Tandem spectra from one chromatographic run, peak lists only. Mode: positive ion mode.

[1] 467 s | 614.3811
138.0568 <999>
264.2678 <694>
168.0664 <492>
520.5066 <374>
204.0858 <345>
186.0775 <240>
126.0582 <220>
366.1347 <211>
502.4943 <160>
252.2687 <144>
133.0910 <140>
521.5044 <121>
282.2768 <91>
205.0895 <90>
265.2725 <74>
169.0710 <59>
144.0670 <57>
503.5002 <55>
415.2473 <53>
177.1127 <53>
139.0629 <50>
522.5091 <49>

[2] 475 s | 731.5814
184.0739 <999>
339.2871 <648>
340.2929 <209>
337.2728 <202>
338.2757 <94>
589.5498 <83>
390.2779 <66>
392.2877 <65>
308.2970 <52>
307.2993 <50>
591.5312 <48>
587.5357 <45>
93.0748 <38>
133.1070 <34>
427.2943 <34>
590.5459 <31>
287.2805 <31>
393.2924 <30>
279.2628 <28>
149.1342 <27>
111.1206 <26>
95.0908 <26>

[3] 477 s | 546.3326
375.1701 <999>
431.2321 <284>
376.1760 <245>
319.1066 <240>
263.0479 <122>
432.2365 <61>
320.1104 <53>
377.1737 <42>
488.2988 <35>
487.2997 <29>
393.1836 <29>
489.2981 <23>
264.0477 <23>
394.1761 <20>

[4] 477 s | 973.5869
487.2941 <999>
431.2287 <545>
375.1700 <295>
488.2952 <292>
432.2377 <75>
489.3112 <57>
973.5901 <49>
630.6169 <44>
628.6022 <41>
631.6349 <37>
182.0809 <34>
184.0777 <32>
340.2905 <31>
505.3256 <31>
507.2565 <31>
449.2436 <30>
253.1416 <28>
485.3129 <27>
860.9633 <27>
294.1881 <27>
376.1805 <27>
790.4216 <27>

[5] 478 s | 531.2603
531.2601 <999>
319.1066 <73>
215.9910 <68>
513.3464 <67>
510.2749 <61>
320.1442 <59>
141.1277 <55>
515.2637 <53>
495.3827 <51>
235.1727 <49>
393.3455 <49>
529.2917 <48>
127.0382 <45>
264.2757 <44>
431.2339 <44>
241.1151 <44>
506.4897 <41>
217.1200 <40>
180.0683 <38>
277.1422 <38>
279.1586 <38>
337.1276 <37>

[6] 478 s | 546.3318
375.1700 <999>
319.1095 <296>
431.2324 <236>
376.1726 <218>
263.0450 <112>
432.2350 <70>
487.2969 <48>
488.2993 <45>
393.1765 <36>
320.1158 <24>

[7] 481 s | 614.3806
138.0564 <999>
264.2678 <899>
520.5060 <804>
168.0665 <587>
204.0871 <516>
521.5116 <328>
366.1367 <321>
265.2704 <240>
502.4948 <240>
186.0764 <181>
503.4983 <152>
144.0675 <122>
282.2769 <114>
139.0581 <104>
126.0576 <95>
522.5108 <75>
504.5052 <71>
367.1405 <70>
252.2704 <62>
490.4940 <56>
169.0681 <54>
115.0730 <47>

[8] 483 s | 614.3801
264.2674 <999>
138.0560 <948>
520.5058 <674>
168.0665 <609>
204.0873 <601>
186.0759 <339>
366.1404 <238>
521.5092 <209>
282.2796 <172>
265.2726 <168>
502.4968 <166>
144.0669 <134>
126.0545 <119>
139.0599 <95>
504.5030 <88>
505.5101 <86>
503.4943 <79>
205.0885 <71>
252.2681 <70>
522.5109 <65>
98.0626 <63>
283.2887 <63>

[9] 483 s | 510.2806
510.2805 <999>
453.2128 <261>
454.2225 <67>
378.1801 <56>
191.1115 <51>
246.1926 <49>
125.0013 <47>
447.3334 <44>
195.1030 <43>
453.3496 <40>
364.2592 <39>
229.0892 <35>
147.1156 <34>
353.1887 <32>
377.1720 <32>
457.1929 <32>
162.0748 <30>
276.9897 <30>
264.2759 <30>
376.1799 <29>
264.0446 <27>

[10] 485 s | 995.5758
509.2792 <999>
366.1387 <227>
510.3022 <201>
510.2763 <193>
432.2562 <140>
489.2998 <136>
507.2640 <121>
505.3425 <114>
292.1024 <108>
657.2288 <107>
184.0768 <102>
488.2938 <99>
127.0450 <92>
504.3253 <92>
626.4240 <88>
605.5680 <88>
509.3409 <85>
528.2592 <76>
223.0751 <74>
633.3773 <71>
511.2701 <70>
157.0842 <69>

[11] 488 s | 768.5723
184.0732 <999>
709.5090 <173>
629.5507 <127>
164.0065 <90>
631.5694 <72>
86.0999 <71>
509.2678 <66>
281.1339 <59>
627.5576 <47>
563.5375 <47>
627.5215 <45>
585.5096 <45>
146.9822 <37>
726.4919 <37>
279.1231 <35>
185.0748 <35>
375.1719 <31>
113.1030 <30>
711.5416 <30>
139.1596 <28>
107.0882 <28>
442.2566 <26>

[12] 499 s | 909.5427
283.0187 <999>
909.5476 <336>
184.0734 <330>
630.5442 <231>
629.5517 <180>
629.5779 <175>
627.5321 <171>
906.7226 <143>
649.5098 <127>
628.5301 <118>
650.5217 <111>
782.5742 <92>
847.9814 <92>
185.0722 <88>
584.5627 <87>
907.5466 <78>
351.2501 <78>
606.5536 <78>
548.5634 <77>
575.3954 <74>
164.1712 <73>
213.1702 <71>

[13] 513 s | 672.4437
259.1681 <999>
260.1687 <197>
138.0583 <155>
203.1039 <91>
264.2676 <84>
323.1826 <78>
527.3052 <50>
267.1302 <50>
472.2367 <39>
184.0707 <39>
101.0605 <35>
282.1313 <35>
265.2715 <35>
294.1410 <34>
149.0577 <33>
231.1241 <32>
379.2033 <32>
165.0544 <30>
260.2814 <29>
219.1749 <29>
259.2347 <29>
636.4443 <27>

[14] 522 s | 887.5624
627.5347 <999>
629.5458 <775>
184.0751 <386>
283.0191 <356>
628.5366 <319>
341.3037 <258>
630.5637 <197>
455.3388 <185>
885.5379 <142>
625.5042 <105>
269.2263 <105>
605.5430 <105>
504.3295 <95>
185.0770 <93>
606.5377 <79>
300.1961 <75>
491.3734 <70>
186.0830 <67>
339.2822 <63>
342.3092 <62>
109.1047 <62>
343.2426 <59>

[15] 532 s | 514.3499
205.1226 <999>
149.0610 <825>
219.1749 <638>
163.1132 <379>
107.0512 <375>
342.2644 <255>
353.1735 <241>
220.1793 <230>
297.1106 <208>
206.1250 <111>
230.1364 <111>
398.3271 <97>
514.3516 <95>
107.0865 <66>
114.0928 <62>
203.1225 <53>
137.0553 <52>
343.2654 <50>
409.2337 <50>
195.0949 <49>
493.3521 <49>
161.1339 <48>

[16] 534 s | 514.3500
205.1226 <999>
219.1743 <478>
149.0595 <464>
107.0511 <446>
163.1129 <287>
297.1115 <253>
342.2652 <178>
230.1310 <171>
329.1244 <151>
174.0742 <143>
236.1629 <127>
206.1254 <122>
150.0618 <100>
353.1728 <100>
264.1611 <96>
123.0901 <93>
119.0874 <86>
211.1014 <85>
223.0953 <83>
251.1313 <83>
218.1238 <81>
149.1344 <79>

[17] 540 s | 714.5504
184.0721 <999>
577.5198 <410>
337.2718 <137>
575.5073 <113>
339.2869 <111>
666.4816 <96>
378.2641 <88>
543.4874 <81>
233.1229 <73>
265.2658 <69>
444.3423 <68>
125.0059 <66>
207.0640 <61>
313.2747 <61>
111.1197 <59>
163.1476 <59>
353.3254 <58>
184.1430 <57>
150.1360 <57>
338.2844 <57>
222.2269 <56>
355.1806 <56>

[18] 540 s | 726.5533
542.4885 <999>
666.4804 <774>
543.4923 <392>
361.2709 <349>
339.2873 <330>
337.2719 <329>
667.4846 <317>
146.9828 <205>
184.0738 <161>
363.2894 <141>
726.5576 <134>
364.2603 <131>
362.2755 <98>
279.2685 <86>
544.4934 <84>
95.0902 <77>
668.4883 <76>
109.1038 <68>
340.2932 <66>
390.2768 <64>
338.2756 <55>
135.1183 <53>

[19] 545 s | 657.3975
323.1489 <999>
379.2101 <777>
163.1120 <445>
527.2838 <252>
471.1993 <223>
415.1706 <221>
324.1495 <211>
203.1113 <211>
471.2433 <170>
472.1989 <164>
149.0619 <145>
205.1186 <138>
199.2022 <135>
381.2131 <123>
259.1720 <116>
584.3173 <114>
380.2248 <111>
164.1178 <105>
107.0547 <103>
219.1785 <102>
187.0734 <96>
108.0535 <93>

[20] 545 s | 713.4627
184.0737 <999>
323.1462 <370>
379.2117 <320>
471.1953 <181>
415.1700 <139>
542.4979 <125>
583.3330 <108>
666.5013 <91>
149.0627 <88>
339.2894 <80>
472.1969 <56>
667.4805 <55>
163.1145 <51>
703.5844 <51>
380.2170 <51>
710.4234 <50>
639.3829 <45>
139.1087 <35>
577.5167 <34>
93.0778 <33>
219.1718 <33>
267.1256 <33>

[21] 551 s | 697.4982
184.0744 <999>
337.2765 <261>
339.2890 <196>
364.2624 <134>
559.5032 <117>
117.0965 <99>
291.2131 <99>
505.3408 <78>
233.1842 <78>
444.8304 <74>
95.0887 <71>
383.2788 <65>
328.7545 <56>
506.3385 <53>
107.0883 <51>
337.4171 <51>
554.4211 <50>
151.1875 <49>
244.1676 <49>
313.2757 <49>
565.3705 <48>
217.1753 <47>

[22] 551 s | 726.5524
542.4871 <999>
666.4807 <675>
543.4933 <325>
337.2721 <304>
667.4849 <295>
339.2870 <274>
361.2734 <237>
726.5558 <176>
146.9835 <143>
184.0735 <131>
363.2880 <124>
364.2586 <87>
338.2738 <72>
390.2709 <67>
544.4980 <54>
340.2900 <51>
362.2742 <50>
392.2921 <48>
279.2659 <45>
587.5376 <43>
502.4973 <41>
668.4830 <38>

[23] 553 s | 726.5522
542.4875 <999>
666.4799 <625>
543.4921 <515>
337.2710 <428>
667.4833 <329>
339.2885 <321>
361.2703 <248>
726.5600 <192>
146.9829 <191>
184.0747 <185>
363.2863 <173>
364.2616 <100>
668.4862 <88>
390.2724 <68>
86.1000 <66>
544.4918 <66>
362.2744 <63>
279.2674 <56>
587.5397 <54>
520.5106 <52>
392.2862 <50>
338.2759 <50>

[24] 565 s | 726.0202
666.4816 <999>
542.4905 <859>
339.2879 <633>
337.2730 <579>
667.4849 <429>
184.0741 <414>
363.2882 <343>
543.4941 <309>
361.2723 <303>
146.9848 <193>
392.2865 <162>
364.2593 <122>
279.2688 <121>
338.2766 <118>
585.5188 <99>
362.2740 <88>
587.5356 <84>
185.0767 <82>
307.2950 <81>
340.2946 <76>
668.4950 <74>
588.5383 <72>

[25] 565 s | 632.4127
632.4166 <999>
211.1024 <342>
293.1692 <186>
244.1369 <180>
308.1493 <165>
266.1310 <129>
193.0832 <120>
228.0930 <105>
113.0190 <97>
215.1617 <96>
460.2646 <96>
364.2061 <85>
403.3162 <85>
280.1497 <84>
630.4033 <82>
217.1517 <81>
518.2590 <80>
231.2284 <78>
328.0548 <78>
425.3135 <77>
575.3063 <75>
179.1064 <75>

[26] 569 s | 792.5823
184.0732 <999>
605.5471 <437>
606.5489 <204>
735.5232 <72>
185.0752 <60>
607.5551 <55>
604.5301 <48>
603.5278 <42>
792.5850 <40>
352.2808 <39>
265.2520 <33>
339.2878 <24>
655.5590 <23>
125.0032 <22>
186.0771 <21>
589.5654 <21>

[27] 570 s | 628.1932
355.0710 <999>
285.0077 <899>
223.0626 <798>
299.0627 <609>
225.0428 <476>
371.0973 <321>
356.0683 <302>
359.0263 <272>
224.0637 <270>
300.0615 <233>
357.0660 <228>
266.1349 <208>
372.1045 <205>
360.0324 <204>
226.0446 <181>
303.0194 <173>
248.1298 <170>
281.0739 <164>
281.0506 <157>
240.1325 <146>
373.0963 <134>
429.0978 <120>

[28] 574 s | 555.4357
236.1271 <999>
181.1219 <527>
208.1321 <194>
237.1302 <142>
254.1371 <98>
446.2518 <88>
238.1332 <82>
121.1030 <71>
311.2928 <71>
147.1231 <66>
553.4109 <65>
197.0779 <62>
252.1262 <61>
264.2646 <57>
105.0778 <54>
95.0891 <52>
405.3518 <51>
209.1390 <50>
163.1466 <49>
192.1380 <49>
208.1813 <47>
121.0788 <45>

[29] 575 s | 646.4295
646.4258 <999>
280.1498 <219>
234.1501 <179>
644.4161 <157>
586.4149 <140>
474.2895 <134>
534.2954 <95>
109.1052 <66>
264.2766 <66>
179.1472 <58>
213.1115 <57>
223.0902 <54>
225.1149 <52>
262.2519 <48>
283.0899 <48>
285.1367 <46>
262.1462 <44>
236.1537 <43>
385.1801 <43>
241.1313 <43>
403.2539 <43>
267.1228 <40>

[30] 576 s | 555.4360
236.1282 <999>
181.1228 <423>
234.1130 <187>
254.1369 <181>
208.1350 <164>
237.1324 <138>
182.1255 <134>
555.4286 <75>
252.1182 <65>
446.2532 <52>
334.1210 <47>
179.0728 <45>
216.0984 <42>
221.0819 <38>
253.1249 <37>
124.0866 <36>
111.1180 <36>
169.0449 <36>
180.1164 <34>
107.0830 <34>
298.2825 <34>
335.1793 <34>

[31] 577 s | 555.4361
236.1283 <999>
234.1175 <664>
237.1285 <315>
181.1237 <297>
252.1248 <247>
179.1129 <208>
311.2967 <201>
254.1359 <150>
235.1175 <150>
121.0673 <139>
446.2520 <122>
207.0976 <121>
208.1361 <118>
256.1492 <112>
197.0858 <109>
334.1228 <101>
447.2550 <101>
161.1302 <100>
229.0654 <99>
334.2105 <97>
236.1617 <96>
182.1585 <95>

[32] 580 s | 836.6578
184.0735 <999>
492.4832 <108>
651.5228 <102>
695.6250 <97>
834.6106 <94>
361.2699 <92>
776.5953 <82>
119.0861 <81>
363.2893 <81>
185.0755 <80>
109.1057 <77>
655.5842 <76>
654.5463 <72>
651.6073 <60>
653.5458 <60>
774.5691 <59>
777.5215 <58>
778.5334 <54>
361.3105 <52>
778.5921 <51>
474.3821 <50>
653.5999 <49>

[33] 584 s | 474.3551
361.1923 <999>
305.1276 <785>
474.3530 <481>
249.0722 <427>
362.1981 <273>
306.1305 <178>
417.2588 <122>
137.0628 <107>
472.3796 <91>
123.1205 <86>
363.2265 <82>
471.3395 <82>
169.0903 <79>
363.1935 <78>
127.0754 <76>
361.3037 <76>
155.0723 <72>
197.0787 <68>
417.3784 <64>
164.0079 <62>
183.1254 <62>
169.0526 <62>

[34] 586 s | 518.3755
361.1920 <999>
305.1306 <314>
362.1931 <304>
417.2547 <269>
473.3088 <165>
363.1949 <115>
363.2188 <103>
306.1346 <77>
165.1307 <67>
249.0686 <66>
418.2549 <65>
174.1358 <60>
474.3197 <50>
295.1162 <46>
218.0198 <45>
305.2036 <45>
369.3494 <42>
398.3712 <42>
221.1174 <41>
286.1501 <39>
341.2781 <39>
465.4515 <38>

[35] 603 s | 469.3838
469.3855 <999>
212.2385 <115>
284.2632 <82>
230.1999 <69>
241.1050 <64>
279.1617 <61>
111.1234 <55>
125.0741 <46>
467.5436 <46>
107.0870 <46>
173.1307 <45>
221.1295 <39>
292.2007 <39>
151.1441 <38>
467.3187 <38>
214.1754 <36>
447.2738 <36>
251.1213 <35>
441.3025 <35>
451.4109 <32>

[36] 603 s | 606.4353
322.1639 <999>
276.1601 <402>
304.1536 <356>
434.2900 <307>
323.1645 <223>
435.2964 <148>
606.4310 <95>
258.1461 <93>
189.1305 <74>
286.1448 <73>
546.4107 <72>
277.1620 <60>
305.1619 <59>
603.4951 <54>
262.1500 <54>
547.4108 <48>
260.1612 <43>
235.1307 <42>
148.0748 <41>
264.1299 <40>
417.2751 <38>
389.3061 <36>

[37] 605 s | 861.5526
415.1723 <999>
527.3011 <941>
471.2345 <901>
581.2365 <426>
472.2436 <225>
564.2297 <212>
583.3597 <200>
563.2205 <197>
416.1840 <165>
637.2968 <163>
184.0737 <157>
731.4100 <131>
528.2988 <129>
676.3538 <122>
675.3448 <116>
149.0611 <103>
582.2462 <99>
619.2971 <94>
638.2880 <89>
732.4167 <79>
620.2933 <79>
527.6705 <78>

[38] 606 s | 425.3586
425.3585 <999>
97.1052 <122>
149.1340 <117>
107.0932 <95>
422.2746 <73>
269.1373 <70>
345.2968 <69>
235.0910 <63>
338.2065 <57>

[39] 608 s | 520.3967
250.1446 <999>
520.3992 <561>
191.1070 <344>
251.1461 <283>
296.1469 <253>
278.1346 <250>
408.2665 <182>
279.1373 <173>
149.0958 <172>
190.1208 <97>
96.0514 <72>
518.3627 <72>
181.1184 <67>
173.0977 <67>
215.1748 <64>
209.1346 <61>
409.2689 <60>
192.1156 <57>
232.1380 <57>
160.0751 <56>
336.2478 <56>
205.1457 <53>

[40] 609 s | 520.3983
250.1413 <999>
520.4030 <360>
251.1448 <251>
190.1253 <237>
191.1084 <206>
149.0959 <193>
139.0833 <145>
278.1356 <133>
518.4041 <133>
296.1504 <116>
100.1211 <100>
348.2635 <84>
518.4427 <77>
148.0881 <75>
408.2804 <74>
280.1479 <72>
174.1045 <69>
252.2005 <69>
208.1476 <67>
409.2833 <67>
163.1163 <63>
173.0992 <63>

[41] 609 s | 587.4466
177.0880 <999>
193.1211 <188>
213.0739 <178>
309.2014 <162>
211.0602 <151>
337.2318 <127>
338.2395 <101>
281.1729 <97>
237.1102 <87>
178.0902 <63>
469.3442 <47>
221.1200 <45>
441.3616 <44>
123.0456 <43>
243.1147 <43>
151.0403 <42>
194.0528 <42>
168.0771 <40>
310.2250 <40>
585.4301 <40>
152.0904 <39>
499.4753 <39>

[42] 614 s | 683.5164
308.1483 <999>
290.1383 <170>
306.1305 <115>
288.1251 <108>
188.1498 <107>
153.0550 <99>
391.2570 <99>
502.4508 <93>
494.3427 <88>
383.2191 <82>
311.1720 <80>
505.3260 <80>
234.1491 <79>
327.2072 <71>
93.0732 <69>
327.1550 <69>
240.1365 <68>
313.1622 <67>
246.1367 <67>
325.1621 <57>
363.2063 <57>
627.4396 <57>

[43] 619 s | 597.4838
264.1212 <999>
236.1241 <366>
282.1324 <293>
262.1041 <236>
190.1244 <173>
218.1181 <170>
283.1363 <169>
220.0974 <161>
192.1405 <158>
234.1150 <157>
265.1226 <150>
81.0775 <125>
280.1200 <124>
207.0664 <111>
107.0765 <98>
336.1888 <96>
163.1093 <92>
595.3846 <89>
135.1151 <88>
166.1350 <87>
175.1107 <83>
277.1438 <83>

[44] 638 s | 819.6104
184.0753 <999>
763.5750 <71>
185.0797 <67>
819.6154 <66>
764.6179 <64>
807.7402 <63>
617.6004 <62>
759.5260 <53>
86.1018 <52>
629.5518 <50>
764.5698 <49>
816.5906 <49>
780.5507 <45>
209.0044 <41>
207.1004 <41>
696.4711 <41>
754.5466 <40>
774.5371 <39>
146.9825 <38>
511.3903 <38>
816.6634 <36>
612.5521 <35>

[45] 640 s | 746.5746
184.0735 <999>
605.5502 <258>
603.5389 <153>
606.5480 <119>
744.5922 <109>
604.5370 <56>
185.0777 <41>
267.2692 <39>
341.3067 <30>
607.5554 <27>
164.0103 <25>
707.4922 <24>
608.5670 <23>
177.1646 <22>
306.2838 <22>
111.1199 <22>
115.0881 <21>
307.3008 <21>
123.1204 <21>
308.3019 <21>
121.1043 <20>

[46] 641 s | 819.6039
184.0738 <999>
759.5339 <147>
406.2570 <97>
184.1108 <96>
132.0909 <82>
86.0995 <81>
164.9932 <70>
146.9839 <69>
614.5143 <66>
763.7463 <63>
700.5192 <60>
817.3668 <60>
763.5662 <59>
104.1181 <57>
815.5868 <55>
293.1538 <54>
589.3948 <52>
185.0808 <50>

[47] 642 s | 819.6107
184.0736 <999>
761.5366 <130>
816.5707 <103>
185.0724 <78>
251.1361 <77>
760.5317 <71>
535.2905 <70>
146.9844 <66>
819.6132 <65>
389.2094 <61>
815.5696 <59>
759.5137 <55>
808.1573 <54>
305.1532 <53>
675.5184 <53>
699.9764 <51>
517.2936 <50>
135.1197 <49>
533.3320 <49>
817.4926 <49>
815.6463 <48>
816.5203 <48>

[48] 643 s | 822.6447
184.0760 <999>
185.0785 <117>
820.6152 <115>
763.5142 <84>
128.1586 <74>
760.5248 <74>
820.5276 <70>
749.5242 <68>
359.2228 <65>
761.5392 <65>
819.6027 <57>

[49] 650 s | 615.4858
177.0916 <999>
193.1218 <597>
337.2359 <265>
497.3914 <150>
249.1461 <147>
469.3466 <141>
178.0872 <125>
309.2059 <123>
139.0704 <119>
498.4066 <103>
347.2409 <93>
177.1653 <92>
338.2338 <91>
194.1214 <89>
470.3490 <79>
558.5052 <78>
325.2339 <76>
269.1351 <74>
192.1201 <73>
339.1422 <73>
265.1737 <70>
155.1795 <68>

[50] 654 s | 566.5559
264.2734 <999>
253.2759 <156>
265.2713 <121>
282.2868 <115>
236.2350 <106>
252.2749 <103>
518.5438 <100>
123.1293 <87>
175.1523 <68>
253.1396 <60>
227.1494 <57>
310.3072 <54>
237.2166 <53>
255.2769 <49>
403.3195 <49>
186.1384 <48>
327.3409 <46>
563.3658 <46>
293.2858 <44>
299.3069 <44>
305.1461 <44>
264.2379 <43>

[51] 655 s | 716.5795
184.0770 <999>
264.2695 <259>
339.2897 <161>
221.1285 <70>
518.4985 <64>
294.1414 <62>
349.1954 <56>
185.0826 <54>
322.2086 <51>
253.2691 <51>
520.5317 <51>
265.2680 <48>
356.2775 <46>
577.5170 <45>
211.2015 <44>
614.3198 <44>
412.3813 <40>
265.2982 <40>
519.3602 <38>
579.5339 <38>
454.3587 <37>
385.1617 <36>

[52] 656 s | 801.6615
184.0757 <999>
185.0787 <137>
164.0109 <128>
187.0892 <104>
747.5027 <93>
307.3152 <80>
525.4730 <70>
601.5254 <64>
623.5010 <53>
145.0996 <53>
797.6234 <53>
656.6479 <51>
656.5750 <50>
798.5587 <48>
97.0737 <47>
267.1091 <46>
782.6129 <42>
657.5435 <41>
279.2649 <40>
163.0723 <38>
659.5226 <36>
798.6233 <36>

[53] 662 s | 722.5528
722.5546 <999>
184.0743 <669>
681.4857 <149>
125.0032 <121>
563.5342 <104>
279.2720 <87>
95.0920 <85>
290.1364 <82>
337.2794 <69>
561.5229 <63>
117.0746 <62>
682.4675 <59>
177.1295 <55>
668.5222 <50>
679.4525 <50>
584.4966 <48>
720.5877 <47>
386.1857 <47>
585.4598 <47>
585.5272 <45>
508.2921 <44>
664.4232 <43>

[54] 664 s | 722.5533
722.5546 <999>
184.0748 <427>
681.4808 <108>
279.2672 <65>
149.1380 <55>
123.1217 <36>
337.2720 <35>
109.1053 <35>
146.0069 <34>
164.0090 <32>
79.0576 <28>
185.0875 <27>
542.4869 <27>
265.2616 <26>
137.0989 <25>
680.4826 <25>
104.1093 <25>
177.1282 <23>
185.0745 <23>
184.1062 <23>
187.0796 <22>
280.2759 <22>

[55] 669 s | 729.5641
184.0752 <999>
339.2892 <745>
337.2767 <300>
294.1316 <166>
340.2902 <131>
587.5451 <129>
392.2870 <80>
585.5332 <76>
589.5470 <73>
393.3041 <72>
588.5458 <69>
390.2666 <59>
321.2578 <58>
545.4987 <57>
125.0024 <56>
173.1314 <54>
726.6166 <54>
366.2069 <53>
667.3594 <53>
401.2149 <52>
668.5220 <52>
141.1723 <51>

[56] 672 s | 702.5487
184.0745 <999>
339.2896 <731>
337.2755 <390>
340.2916 <260>
279.2660 <174>
364.2666 <168>
561.5410 <152>
125.0026 <145>
81.0756 <138>
121.1041 <133>
107.0928 <126>
185.0796 <116>
265.2507 <111>
357.0741 <100>
99.1176 <89>
365.2626 <76>
308.2971 <72>
149.1347 <62>
355.0636 <60>
313.2713 <57>
165.1689 <55>
111.1182 <52>

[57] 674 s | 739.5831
737.4753 <999>
308.1484 <288>
184.0715 <89>
216.1409 <71>
309.1590 <58>
599.4977 <57>
164.0077 <55>
185.0802 <52>
681.4807 <44>
244.1364 <43>
164.0732 <41>
379.2678 <39>
234.1450 <38>
286.2173 <38>
262.1382 <37>
423.2127 <36>
161.1300 <35>
259.1751 <35>
242.1133 <34>
578.4174 <34>
235.0755 <33>
324.1472 <33>

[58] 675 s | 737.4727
737.4760 <999>
184.0733 <304>
308.1467 <124>
363.1676 <73>
262.1444 <59>
185.0793 <57>
153.0927 <50>
97.0852 <49>
420.2774 <46>
734.4296 <41>
146.9793 <40>
734.3601 <35>
164.1276 <34>
436.2526 <33>
158.0867 <33>
735.3707 <33>
186.0711 <32>
163.1533 <30>
492.3354 <30>
234.1475 <29>
625.6138 <29>
288.1282 <27>

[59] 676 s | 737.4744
737.4697 <999>
184.0741 <265>
308.1501 <230>
185.0797 <179>
173.1358 <60>
419.2443 <58>
86.0993 <56>
125.0075 <51>
735.5744 <50>
151.1135 <49>
309.1498 <49>
119.0879 <45>
177.1603 <45>
107.0904 <44>
174.1410 <44>
519.3552 <43>
466.2790 <43>
679.4722 <43>
336.1869 <41>
363.1772 <39>
327.1678 <39>
203.1794 <35>

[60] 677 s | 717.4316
184.0740 <999>
497.2743 <252>
441.2106 <92>
193.1644 <91>
577.5201 <66>
111.1323 <62>
339.2858 <59>
365.2312 <56>
498.2747 <55>
149.1353 <55>
356.1303 <53>
359.0210 <52>
401.1712 <49>
355.0626 <39>
499.2802 <39>
605.5700 <37>
717.4230 <37>

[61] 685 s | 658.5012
658.5003 <999>
656.4935 <408>
546.3771 <230>
544.3626 <163>
432.2299 <93>
545.3657 <82>
547.3745 <81>
656.5652 <80>
209.0806 <79>
227.0917 <69>
225.0762 <60>
655.5485 <52>
193.1496 <49>
320.1102 <46>
371.8640 <42>
388.2389 <42>
179.1850 <40>
267.1252 <38>
270.1609 <38>
153.0937 <37>
338.2593 <36>
409.2580 <35>

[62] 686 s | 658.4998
658.5013 <999>
656.4896 <210>
546.3760 <177>
434.2531 <97>
547.3862 <62>
544.3866 <57>
242.0827 <46>
432.2400 <46>
209.0837 <41>
197.0806 <40>
416.2435 <40>
596.4496 <40>
234.1634 <39>
184.1009 <39>
545.3636 <37>
435.2761 <35>
246.1192 <31>
227.0997 <30>
355.1647 <28>
654.0204 <25>
124.0697 <25>
468.2371 <24>

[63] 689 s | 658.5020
658.5013 <999>
546.3773 <166>
434.2455 <126>
547.3722 <62>
227.0902 <50>
193.1394 <49>
265.1256 <40>
656.4870 <39>
135.0845 <38>
284.1341 <32>
389.2651 <31>
161.0567 <30>
149.0614 <27>
191.1430 <27>
223.0982 <26>
258.1091 <26>
311.1670 <26>
569.5037 <26>
202.0494 <25>
445.3607 <25>
481.4059 <23>
183.2377 <22>

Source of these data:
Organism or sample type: Homo sapiens
Instrument: maXis
Study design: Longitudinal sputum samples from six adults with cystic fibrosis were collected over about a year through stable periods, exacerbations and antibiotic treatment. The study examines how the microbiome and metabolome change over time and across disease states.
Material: sputum
Clinical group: cystic fibrosis
Extract: ethyl acetate and methanol
Method: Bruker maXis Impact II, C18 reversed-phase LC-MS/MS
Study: Longitudinal CF Sputum Samples
Keywords: Cystic Fibrosis
Accession: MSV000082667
